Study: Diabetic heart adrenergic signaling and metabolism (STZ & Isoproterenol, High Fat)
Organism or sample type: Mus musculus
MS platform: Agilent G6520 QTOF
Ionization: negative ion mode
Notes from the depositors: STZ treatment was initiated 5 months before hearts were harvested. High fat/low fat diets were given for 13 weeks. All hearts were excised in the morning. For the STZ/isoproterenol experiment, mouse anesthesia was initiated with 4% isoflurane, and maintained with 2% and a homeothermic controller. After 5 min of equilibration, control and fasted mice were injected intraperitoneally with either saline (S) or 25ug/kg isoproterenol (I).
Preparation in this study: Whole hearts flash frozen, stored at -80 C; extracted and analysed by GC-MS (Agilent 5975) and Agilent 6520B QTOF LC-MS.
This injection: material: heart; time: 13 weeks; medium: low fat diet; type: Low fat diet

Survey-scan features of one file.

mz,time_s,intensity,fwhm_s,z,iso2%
796.525,425,1.2e3,27,-,-
853.552,426,1.2e3,72,-,-
726.494,426,9.7e2,67,-,-
878.563,427,1.4e3,43,-,-
730.471,427,8.2e2,41,1,-
697.467,428,3.9e3,79,-,-
887.600,428,1.3e3,52,-,-
242.073,428,1.1e3,47,-,-
671.453,429,1.9e3,78,-,-
238.021,429,1.6e3,58,-,-
359.112,429,1.1e3,26,-,-
284.261,430,1.1e3,104,-,-
465.151,430,9.3e2,12,-,-
821.536,431,2.2e3,81,-,-
331.260,431,1.0e3,24,-,-
782.548,433,1.5e3,94,-,-
479.166,434,1.1e3,107,-,-
171.130,434,8.0e2,12,-,-
756.534,435,2.8e3,73,-,-
202.047,435,1.1e3,9,-,-
672.458,435,9.4e2,61,-,-
764.519,435,8.4e2,19,-,-
846.585,436,2.1e3,148,-,-
828.543,436,1.5e3,76,-,-
825.549,436,1.3e3,32,-,-
854.529,436,1.2e3,40,-,-
181.066,437,2.2e3,47,-,-
248.969,437,8.7e2,13,-,-
783.550,437,8.1e2,52,1,-
879.575,438,9.7e2,41,-,-
691.960,438,8.7e2,45,-,-
599.486,439,1.9e3,21,1,-
724.487,439,1.3e3,73,-,-
141.013,439,1.2e3,76,-,-
61.987,439,1.0e3,12,-,-
129.089,440,3.7e3,21,-,-
683.580,440,1.7e3,26,-,-
807.978,440,1.2e3,8,-,-
275.103,440,8.5e2,12,-,-
645.291,441,1.0e3,38,-,-
253.211,442,1.6e3,101,-,-
271.095,442,1.4e3,77,-,-
814.531,442,1.3e3,64,-,-
699.476,442,1.1e3,64,-,-
693.434,442,1.1e3,69,-,-
880.550,442,8.5e2,55,-,-
770.500,443,2.6e3,80,-,-
769.532,443,1.4e3,70,-,-
208.064,444,1.2e3,33,-,-
465.143,444,1.0e3,13,-,-
1121.996,444,9.4e2,169,-,-
202.044,445,1.8e3,44,-,-
210.002,446,3.9e3,19,-,-
771.500,446,1.6e3,71,-,-
252.061,446,1.2e3,9,-,-
270.203,446,1.0e3,15,-,-
801.532,446,1.0e3,62,-,-
860.520,447,3.9e3,74,-,-
621.588,447,1.1e3,176,-,-
175.087,448,2.0e3,8,-,-
938.976,448,7.9e2,151,-,-
643.275,448,2.4e3,28,1,-
620.585,449,2.2e3,187,-,-
763.503,449,1.6e3,40,-,-
139.981,449,1.5e3,42,-,-
329.236,449,1.5e3,53,-,-
878.549,449,9.1e2,10,-,-
668.565,449,8.3e2,20,-,-
268.186,449,7.7e2,13,-,-
791.530,450,1.4e3,59,-,-
796.520,450,1.1e3,46,-,-
286.094,450,8.4e2,33,-,-
834.504,451,2.6e3,70,1,-
356.211,451,2.5e3,14,-,-
822.554,451,1.5e3,148,-,-
392.186,451,1.1e3,12,-,-
894.578,451,9.6e2,19,-,-
172.005,451,9.0e2,11,-,-
1159.968,452,9.4e2,278,-,-
248.968,452,9.3e2,10,-,-
878.561,452,9.2e2,25,-,-
317.097,452,7.8e2,12,-,-
723.481,453,1.8e3,95,-,-
800.528,454,1.7e3,91,-,-
854.547,454,9.9e2,22,-,-
359.109,454,9.9e2,47,-,-
763.497,455,1.7e3,6,-,-
657.258,456,1.2e3,19,1,52
825.558,456,1.1e3,46,-,-
679.236,457,1.5e3,18,-,-
116.960,457,1.2e3,110,-,-
159.098,458,3.3e3,14,-,-
183.098,458,3.2e3,16,1,-
657.266,458,1.1e3,15,1,56
465.131,458,1.0e3,12,-,-
176.041,459,1.6e3,67,-,-
641.256,459,1.5e3,23,1,-
830.494,459,9.9e2,14,-,-
677.233,460,2.5e3,25,1,-
847.595,460,7.7e2,8,-,-
239.968,461,1.3e3,7,-,-
130.056,462,2.2e3,11,-,-
134.892,463,8.9e2,22,-,-
864.545,463,8.8e2,13,-,-
193.048,463,8.1e2,10,-,-
597.516,464,1.8e3,42,-,-
807.553,464,7.8e2,16,-,-
130.080,465,1.0e3,7,-,-
146.023,465,1.0e3,70,-,-
838.536,465,9.6e2,81,-,-
777.536,466,1.3e3,124,-,-
154.943,467,1.5e3,97,-,-
157.084,467,1.4e3,15,-,-
596.513,468,3.6e3,47,-,-
830.496,468,9.3e2,9,1,-
465.139,468,8.5e2,9,-,-
537.496,469,3.7e3,44,1,-
211.076,469,1.6e3,39,-,-
757.532,469,9.5e2,26,-,-
139.980,470,1.1e3,9,-,-
856.527,470,8.0e2,69,-,-
374.168,471,1.3e3,15,-,-
769.538,471,1.0e3,22,-,-
599.221,472,2.3e3,30,1,30
802.542,474,1.9e3,84,-,-
483.107,474,1.9e3,44,-,-
327.224,474,1.7e3,40,1,-
247.038,474,1.2e3,45,-,-
854.564,474,9.1e2,27,-,-
670.570,474,8.8e2,21,-,-
465.131,475,1.1e3,10,-,-
208.067,475,1.1e3,32,-,-
637.194,475,8.5e2,52,-,-
173.113,476,2.7e3,13,-,-
237.084,476,1.5e3,11,-,-
142.049,476,1.4e3,15,-,-
738.491,476,1.3e3,57,-,-
872.530,476,1.3e3,52,1,-
182.040,477,2.5e3,5,-,-
864.552,477,9.5e2,31,-,-
165.048,477,8.5e2,12,-,-
172.953,478,2.2e3,152,-,-
803.546,478,1.1e3,97,-,-
241.212,478,8.4e2,27,-,-
571.277,479,3.9e3,14,1,-
871.527,479,2.2e3,59,-,-
442.125,479,1.4e3,64,-,-
805.540,479,1.4e3,79,-,-
258.915,479,1.2e3,105,-,-
164.031,480,1.4e3,9,-,-
744.522,480,1.4e3,87,-,-
850.553,480,1.1e3,8,-,-
541.127,480,9.6e2,28,-,-
864.546,480,8.6e2,8,-,-
120.038,481,1.6e3,18,-,-
136.003,481,8.6e2,14,-,-
443.122,482,2.0e3,62,-,-
134.057,482,1.0e3,10,-,-
331.256,482,9.9e2,8,-,-
593.355,482,8.3e2,45,-,-
133.026,483,9.4e2,9,-,-
407.148,483,9.3e2,8,-,-
801.520,483,8.0e2,17,-,-
658.560,484,2.0e3,67,-,-
539.128,484,1.8e3,39,-,-
806.537,484,1.7e3,37,1,-
172.094,485,2.5e3,12,-,-
872.520,485,1.3e3,7,-,-
176.040,485,1.3e3,33,-,-
780.523,485,7.8e2,39,-,-
743.526,486,3.7e3,90,-,-
245.133,486,1.1e3,8,-,-
804.540,487,2.9e3,66,-,-
635.196,487,1.5e3,62,-,-
267.070,487,1.3e3,11,-,-
846.566,487,1.3e3,16,-,-
247.040,487,1.3e3,17,-,-
122.964,488,8.8e2,35,-,-
683.578,489,9.2e2,50,-,-
289.053,490,1.1e3,63,-,-
147.045,491,1.6e3,14,-,-
141.013,491,1.4e3,13,-,-
171.098,491,1.3e3,51,-,-
870.557,492,1.8e3,69,-,-
285.098,492,1.7e3,6,-,-
331.258,492,1.1e3,17,-,-
201.143,492,1.0e3,9,-,-
991.933,492,9.3e2,124,-,-
407.153,492,9.1e2,6,-,-
764.502,492,7.9e2,9,-,-
668.562,493,1.1e3,48,1,75
789.516,493,9.9e2,37,-,-
636.199,493,8.9e2,34,-,-
170.079,493,8.8e2,13,-,-
562.506,494,1.1e3,37,-,-
284.260,494,1.1e3,15,-,-
858.508,494,9.3e2,7,-,-
895.569,494,8.8e2,34,-,-
275.103,494,8.5e2,20,-,-
206.044,495,1.3e3,13,-,-
